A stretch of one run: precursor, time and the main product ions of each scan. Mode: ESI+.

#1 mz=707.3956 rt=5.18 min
707.3937 , 100.0
184.0782 , 10.2
59.0648 , 4.9
88.1110 , 4.1
648.4757 , 3.0
523.9450 , 2.7
59.0599 , 1.2
185.0783 , 0.5

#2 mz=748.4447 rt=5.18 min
748.4344 , 100.0
520.9564 , 55.1
566.9727 , 52.4
460.9463 , 38.4
582.9512 , 25.1
582.9670 , 24.0
506.9453 , 23.4
649.3397 , 20.5
386.9778 , 18.5
522.9598 , 18.4
611.0209 , 18.3
355.0662 , 13.3
312.9914 , 13.1
328.9654 , 12.8
611.0676 , 12.5
281.0473 , 12.0
268.9812 , 11.0
671.1599 , 10.4
341.0221 , 9.3
581.9606 , 8.9
671.1022 , 8.7
429.0934 , 8.3

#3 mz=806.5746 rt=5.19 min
806.5679 , 100.0
184.0735 , 11.7
415.2704 , 3.1
803.9835 , 2.0
623.5032 , 1.8
747.4997 , 1.2
596.9258 , 1.0
414.2619 , 0.8
416.2853 , 0.6
747.5454 , 0.5

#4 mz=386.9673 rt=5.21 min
386.9669 , 100.0
370.9392 , 20.9
326.9655 , 11.0
296.9264 , 2.5
372.9205 , 2.3
312.9416 , 2.1
384.9489 , 1.6
327.1068 , 1.3
173.1310 , 0.9
312.9591 , 0.8

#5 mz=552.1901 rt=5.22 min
386.9685 , 100.0
371.1014 , 56.7
355.0701 , 50.1
552.1906 , 47.5
281.0506 , 25.0
372.9885 , 19.0
445.1191 , 17.0
223.0622 , 16.1
266.9990 , 15.6
341.0168 , 12.4
433.0481 , 9.3
221.0836 , 8.6
429.0896 , 8.6
207.0320 , 8.0
297.0825 , 6.1
535.1487 , 5.8
388.9814 , 3.8
475.0954 , 3.7
312.9514 , 3.4
370.9383 , 3.3
326.9689 , 3.0
391.0051 , 2.8

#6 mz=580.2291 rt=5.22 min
580.2283 , 100.0
402.9627 , 21.7
386.9652 , 21.5
563.1683 , 16.7
386.9930 , 9.7
369.0568 , 7.8
388.9600 , 7.5
326.9724 , 6.9
443.0939 , 5.9
341.0271 , 5.6
341.0081 , 5.4
413.1424 , 5.2
400.9984 , 4.6
312.9845 , 4.5
461.9553 , 4.4
457.0984 , 4.4
447.9449 , 4.3
433.0129 , 4.2
419.0762 , 4.2
415.0323 , 4.2
404.9669 , 4.1
355.0161 , 3.8

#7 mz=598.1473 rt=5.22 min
598.1475 , 100.0
281.0510 , 46.2
355.0682 , 33.2
341.0187 , 27.7
581.1238 , 23.3
579.1044 , 21.7
475.0065 , 19.9
223.0617 , 18.8
563.0812 , 18.1
297.0804 , 15.7
266.9999 , 12.8
400.9840 , 10.6
207.0316 , 10.4
341.0503 , 9.7
388.9706 , 6.7
371.1064 , 6.3
147.0650 , 5.7
328.9577 , 4.3
73.0471 , 4.2
283.0685 , 3.6
359.0766 , 2.9
521.1232 , 2.8

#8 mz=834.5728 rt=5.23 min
834.5799 , 100.0
313.2725 , 16.4
649.5159 , 13.5
184.0727 , 7.0
641.5086 , 5.5
385.2710 , 3.5
460.9447 , 3.3
311.2345 , 2.8
623.4983 , 2.8
293.2267 , 1.9
651.5242 , 1.8
776.5555 , 1.2
775.4782 , 1.2
534.9774 , 1.2
489.3022 , 1.0
269.2187 , 1.0
522.9650 , 1.0
773.0786 , 0.9
641.4760 , 0.8
215.1768 , 0.8
816.5889 , 0.8
561.2957 , 0.8

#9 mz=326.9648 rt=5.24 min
326.9656 , 100.0
296.9218 , 16.3
250.9988 , 15.2
98.9840 , 10.0
174.9912 , 6.2
251.0467 , 1.9
266.9991 , 1.4
113.0361 , 0.9
252.9870 , 0.9
296.9448 , 0.5

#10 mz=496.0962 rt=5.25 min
386.9703 , 100.0
372.9427 , 33.9
372.9612 , 33.9
419.0169 , 28.7
312.9546 , 19.7
184.0707 , 13.1
496.1026 , 12.9
358.9387 , 8.4
414.2627 , 8.2
252.9848 , 7.8
312.9971 , 7.7
356.9160 , 6.5
432.9804 , 6.5
312.0062 , 6.3
455.3254 , 5.7
433.0000 , 5.6
269.8781 , 4.4
88.1113 , 4.2
370.9371 , 3.4
326.9561 , 3.2
326.9636 , 3.2
239.0067 , 2.8

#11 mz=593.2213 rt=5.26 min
593.2220 , 100.0
59.0608 , 25.6
446.9749 , 11.4
75.0461 , 3.5
373.9893 , 2.6
327.9576 , 2.4

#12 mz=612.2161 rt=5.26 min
401.0071 , 100.0
281.0494 , 67.8
400.9785 , 67.7
355.0673 , 58.2
489.0582 , 58.0
535.1326 , 52.4
297.0801 , 48.8
326.9652 , 38.8
612.2243 , 28.3
595.1293 , 21.6
223.0634 , 21.1
403.0395 , 20.6
505.0856 , 17.4
266.9971 , 16.0
475.0716 , 15.4
448.9721 , 15.1
207.0334 , 12.1
265.0193 , 10.8
475.0128 , 10.5
386.9753 , 10.2
388.9806 , 10.1
475.0606 , 9.2

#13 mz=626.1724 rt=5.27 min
460.9505 , 100.0
626.1636 , 50.2
446.9709 , 31.6
507.0364 , 18.7
341.0566 , 12.9
489.0555 , 10.5
520.9493 , 10.4
549.0982 , 8.3
585.1753 , 8.2
339.2864 , 7.3
462.9773 , 5.4
567.0872 , 4.9
326.9551 , 4.5
327.0295 , 4.5
340.3001 , 4.2
207.0741 , 4.2
549.1202 , 3.9
400.9900 , 3.3
503.0613 , 2.8
475.1859 , 2.7
402.9602 , 2.5
388.9594 , 2.5

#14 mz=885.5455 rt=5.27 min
885.5410 , 100.0
625.5143 , 86.4
800.5527 , 7.9
339.2855 , 7.5
625.5788 , 4.0
601.5284 , 3.9
800.5221 , 3.8
741.4459 , 3.6
617.4451 , 3.3
825.4726 , 3.1
571.8902 , 2.5
825.5030 , 2.3
283.0241 , 2.2
341.3111 , 2.0
581.3137 , 1.9
306.9955 , 1.9
809.5766 , 1.5
283.0070 , 1.3
145.1039 , 1.3

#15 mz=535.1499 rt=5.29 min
386.9660 , 100.0
475.0042 , 58.2
326.9641 , 46.5
460.9585 , 44.6
371.1069 , 34.3
327.9698 , 34.0
460.9440 , 31.2
266.9924 , 19.4
535.1490 , 18.3
313.9864 , 17.5
472.8735 , 17.2
281.0616 , 16.6
402.9927 , 15.9
256.9785 , 15.8
400.9909 , 15.8
312.9443 , 14.0
401.0185 , 13.9
533.0402 , 13.7
384.9556 , 13.6
518.9433 , 13.5
460.9787 , 12.7
440.1247 , 12.4

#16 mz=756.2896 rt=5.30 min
446.9714 , 100.0
460.9511 , 64.7
491.0346 , 26.7
520.9518 , 26.4
506.9957 , 22.9
268.9771 , 22.0
383.1160 , 19.6
252.9846 , 19.1
184.0751 , 12.0
323.0824 , 10.0
551.0993 , 7.0
726.0231 , 6.7
619.1331 , 6.1
446.9295 , 5.9
540.4613 , 5.7
325.0795 , 5.6
464.9972 , 5.3
664.4705 , 4.8
637.0933 , 4.7
637.1134 , 4.7
88.1156 , 4.6
547.0090 , 4.3

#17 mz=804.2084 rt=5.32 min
413.2675 , 100.0
580.9537 , 95.0
414.2698 , 87.7
520.9533 , 66.9
326.9660 , 46.6
594.9360 , 43.3
184.0741 , 41.1
723.5442 , 20.9
268.9813 , 17.2
685.0934 , 15.7
462.9389 , 15.3
582.9771 , 13.0
536.9700 , 12.8
312.9869 , 10.5
536.9315 , 10.4
460.9421 , 10.3
565.0180 , 8.9
270.9930 , 8.4
745.4813 , 8.2
625.0166 , 7.8
59.0628 , 7.5
724.5194 , 6.6

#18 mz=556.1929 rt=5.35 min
556.1917 , 100.0
375.0967 , 64.5
359.0652 , 61.9
357.0669 , 49.3
373.1009 , 47.1
449.1179 , 29.5
374.1009 , 26.9
283.0480 , 25.0
358.0679 , 25.0
225.0614 , 21.4
268.9971 , 20.2
223.0772 , 19.3
433.0869 , 12.1
285.0459 , 11.9
343.0164 , 11.0
209.0300 , 10.7
345.0167 , 10.6
447.1192 , 10.4
270.9905 , 10.2
284.0515 , 9.7
356.0730 , 9.0
282.0534 , 9.0

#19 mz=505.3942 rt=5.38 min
505.3980 , 100.0
326.9661 , 59.8
59.0627 , 21.6
401.0153 , 17.9
488.2909 , 12.2
445.0849 , 11.6
400.9902 , 11.0
386.9744 , 10.8
149.0251 , 8.4
123.0427 , 4.6
150.0192 , 3.4

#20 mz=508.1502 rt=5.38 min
372.9895 , 100.0
386.9688 , 81.2
312.9496 , 39.6
326.9622 , 32.7
508.1468 , 28.3
298.9358 , 16.2
491.1255 , 14.6
435.0542 , 12.5
370.9403 , 12.2
461.9421 , 10.5
375.0105 , 9.9
431.0811 , 8.1
298.9166 , 4.6
435.0841 , 4.6
473.3729 , 4.3
447.9241 , 4.1
386.9979 , 2.9
298.9583 , 2.5
118.1239 , 2.1
191.9910 , 2.0
374.9920 , 1.9
370.9614 , 1.9

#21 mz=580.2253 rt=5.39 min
580.2294 , 100.0
386.9757 , 23.1
326.9590 , 17.9
355.0306 , 13.1
417.0187 , 13.1
328.9648 , 11.8
388.9614 , 11.6
400.9890 , 10.7
503.1737 , 9.6
507.1197 , 9.0
503.0690 , 9.0
563.3362 , 8.9
371.0498 , 8.2
402.9628 , 6.4
415.0506 , 6.0
451.2030 , 5.1
446.9817 , 5.1
419.0561 , 4.4
416.9669 , 4.4
326.9941 , 4.3
341.0119 , 3.9
563.1996 , 3.8

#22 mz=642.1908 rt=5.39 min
446.9714 , 100.0
642.1892 , 77.1
463.0054 , 48.4
565.0966 , 36.4
476.9742 , 24.5
520.9553 , 19.6
386.9705 , 18.0
491.0283 , 16.2
460.9481 , 14.3
448.9951 , 12.6
565.1348 , 7.0
400.9714 , 6.6
521.0454 , 6.0
520.9174 , 4.5
479.0149 , 4.3
475.0334 , 3.6
523.0609 , 3.4
282.9867 , 3.3
73.0489 , 3.2
475.0064 , 3.2
595.9367 , 3.2
563.0827 , 2.3

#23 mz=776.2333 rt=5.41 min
776.2332 , 100.0
355.0703 , 47.2
371.1016 , 38.1
445.1231 , 18.0
429.0875 , 17.6
341.0200 , 16.5
281.0513 , 14.6
503.1033 , 13.2
741.1896 , 11.1
297.0829 , 5.8
267.0020 , 5.6
223.0607 , 4.3
519.1383 , 3.9
580.9816 , 3.8
415.0398 , 3.7
184.0718 , 3.5
389.1078 , 2.9
207.0282 , 2.6
773.7741 , 2.5
536.9727 , 2.5
460.9544 , 2.3
522.9539 , 2.3

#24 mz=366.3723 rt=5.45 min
279.0938 , 100.0
366.3747 , 61.7
88.1135 , 38.7
201.0468 , 11.6
349.3457 , 5.8
223.1099 , 4.6
349.2957 , 3.9
331.3402 , 3.7
282.1803 , 2.5
284.2932 , 2.3
181.0618 , 1.3
102.1303 , 1.2
139.0159 , 1.1
324.1922 , 1.1
278.2193 , 1.0

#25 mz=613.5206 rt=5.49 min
613.5160 , 100.0
356.0710 , 19.2
389.9669 , 17.1
281.0505 , 14.1
282.0525 , 14.0
596.1414 , 10.6
355.0692 , 10.6
388.9648 , 9.4
327.2878 , 8.8
297.0808 , 7.1
298.0822 , 6.3
223.0632 , 6.0
207.0307 , 5.0
372.1023 , 4.5
224.0628 , 3.1
405.9594 , 3.0
208.0328 , 2.7
371.1060 , 2.6
434.0256 , 2.5
267.0011 , 2.4
494.0908 , 2.3
268.0029 , 2.0

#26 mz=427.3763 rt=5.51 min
427.3715 , 100.0
185.1177 , 89.4
297.2391 , 32.1
315.2449 , 18.4
139.1119 , 15.9
312.9867 , 14.7
185.1320 , 12.7
101.1122 , 10.4
121.0976 , 9.1
255.0002 , 6.6
88.1133 , 3.9
311.1528 , 3.7
165.0923 , 2.7

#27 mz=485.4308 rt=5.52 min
485.4297 , 100.0
59.0647 , 30.1
467.3521 , 14.6
412.2780 , 6.9
326.9716 , 6.1
88.1087 , 3.2

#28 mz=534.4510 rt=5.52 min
534.4529 , 100.0
88.1136 , 64.3
326.9652 , 38.2
386.9697 , 13.1
457.1318 , 10.2
341.0130 , 10.2
340.9870 , 9.6
328.9814 , 6.3
355.0014 , 4.9
355.0394 , 4.9
88.0775 , 4.8
307.1202 , 4.6
343.0139 , 4.0
313.0016 , 3.8
411.0995 , 3.5
373.0766 , 3.3
342.0239 , 3.2
143.1208 , 3.1
143.1536 , 3.1
461.1291 , 2.8
397.0462 , 2.6
371.0362 , 2.5

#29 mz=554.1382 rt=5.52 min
386.9677 , 100.0
432.9922 , 63.3
554.1388 , 53.4
372.9514 , 40.8
446.9735 , 33.8
358.9375 , 9.7
435.0105 , 7.8
326.9619 , 7.3
370.9375 , 4.2
537.1102 , 4.1
252.9837 , 3.7
73.0471 , 3.6
477.0523 , 3.1
400.9837 , 2.0
373.1011 , 1.8
444.9564 , 1.7
385.7346 , 1.7
388.9575 , 1.6
357.0653 , 1.6
283.0522 , 1.4
384.9508 , 1.3
356.9170 , 1.1

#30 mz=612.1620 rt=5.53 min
612.1607 , 100.0
388.9668 , 85.6
355.0681 , 66.9
281.0504 , 58.0
297.0810 , 26.3
595.1353 , 20.9
387.9684 , 20.6
223.0636 , 17.9
404.9637 , 16.4
207.0305 , 15.5
433.0321 , 14.6
371.0998 , 14.3
266.9980 , 9.5
493.0833 , 9.4
386.9705 , 9.2
390.9826 , 6.6
373.0753 , 6.4
299.0596 , 5.7
535.1033 , 3.8
474.9999 , 3.7
451.0340 , 3.6
388.9229 , 3.6

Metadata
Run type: pooled QC
Study: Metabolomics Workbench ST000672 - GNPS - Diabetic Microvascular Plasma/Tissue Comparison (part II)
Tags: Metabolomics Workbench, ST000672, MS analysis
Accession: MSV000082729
